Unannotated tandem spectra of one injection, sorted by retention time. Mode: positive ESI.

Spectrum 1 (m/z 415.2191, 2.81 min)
mz: [341.0952,337.2043,355.2146,319.1915,259.1214,241.1095,356.2241,338.2099,167.0850,152.0636,165.0714,229.0419,247.0514,223.1006]
RelativeIntensity: [1.00,0.31,0.17,0.12,0.11,0.09,0.08,0.08,0.06,0.06,0.05,0.05,0.05,0.04]

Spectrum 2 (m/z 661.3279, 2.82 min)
mz: [321.2411,367.2091,322.2390,363.0769,275.1249,364.0787,161.0564,323.2400,253.1405,307.1411,251.1252,659.4114,389.1916,368.2146]
RelativeIntensity: [1.00,0.79,0.60,0.46,0.09,0.09,0.08,0.08,0.06,0.06,0.04,0.04,0.03,0.03]

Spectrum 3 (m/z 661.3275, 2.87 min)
mz: [322.2363,307.1438,329.1644,323.2400,209.0708,191.0589,173.0488,347.1759,445.2488,321.2408,363.0764,289.1336,311.1515,269.0725]
RelativeIntensity: [1.00,0.25,0.16,0.15,0.14,0.13,0.12,0.11,0.11,0.10,0.10,0.08,0.08,0.06]

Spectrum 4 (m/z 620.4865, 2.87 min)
mz: [540.0054,322.2365,477.9918,558.0182,393.9704,475.9935,455.9898,415.9709,541.0090,413.9757,331.9542,323.2396,289.9467,351.9622]
RelativeIntensity: [1.00,0.37,0.35,0.31,0.25,0.24,0.15,0.14,0.12,0.11,0.09,0.08,0.08,0.06]

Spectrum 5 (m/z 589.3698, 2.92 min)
mz: [161.0553,317.1679,322.2351,586.4015,318.1757,162.0580,413.2532,558.0091,321.2377,587.4001,293.1532,193.0921,356.2611]
RelativeIntensity: [1.00,0.40,0.17,0.15,0.13,0.11,0.10,0.08,0.08,0.08,0.07,0.06,0.05]

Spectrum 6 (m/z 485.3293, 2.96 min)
mz: [355.2648,371.2928,372.2947,337.2523,215.1774,411.3282,149.1364,213.1659,221.1529,185.1354,353.2448,313.2190,211.1481,157.1046]
RelativeIntensity: [1.00,0.73,0.37,0.29,0.28,0.26,0.24,0.21,0.20,0.18,0.17,0.15,0.14,0.14]

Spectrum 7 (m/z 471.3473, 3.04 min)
mz: [355.2636,356.2672,213.1645,247.1697,199.1472,273.1861,145.1020,245.1561,254.2054,227.1449,227.1783,211.1490,185.1339,337.2517]
RelativeIntensity: [1.00,0.31,0.12,0.11,0.11,0.09,0.09,0.08,0.08,0.07,0.07,0.07,0.07,0.07]

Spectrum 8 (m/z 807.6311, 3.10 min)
mz: [355.2632,356.2675,373.2748,357.2709,337.2533,374.2763]
RelativeIntensity: [1.00,0.27,0.14,0.04,0.04,0.04]

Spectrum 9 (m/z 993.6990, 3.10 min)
mz: [529.3499,530.3531,355.2637,356.2674,531.3559,373.2761,413.2690]
RelativeIntensity: [1.00,0.32,0.23,0.06,0.06,0.05,0.05]

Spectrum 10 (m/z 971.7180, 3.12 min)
mz: [411.3265,429.3352,355.2636,331.1866,430.3390,412.3305,529.3530,337.2541,356.2667,332.1919,431.3423,373.2742,669.4266,161.0518]
RelativeIntensity: [1.00,0.56,0.41,0.27,0.26,0.22,0.11,0.09,0.09,0.09,0.07,0.06,0.06,0.06]

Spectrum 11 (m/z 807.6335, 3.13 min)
mz: [355.2637,356.2668,373.2738,337.2536,357.2710,374.2780]
RelativeIntensity: [1.00,0.27,0.12,0.04,0.04,0.03]

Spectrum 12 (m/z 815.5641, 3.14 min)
mz: [529.3499,530.3533,413.2663,531.3563,414.2696]
RelativeIntensity: [1.00,0.33,0.12,0.06,0.03]

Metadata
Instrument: maXis
Run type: standard
Method: LC-MS/MS, maXis Q-ToF, positive mode
Material: synthetic acyl ester mixture with fatty acid C6:0
Study: Synthetic mixtures of acyl esters
MassIVE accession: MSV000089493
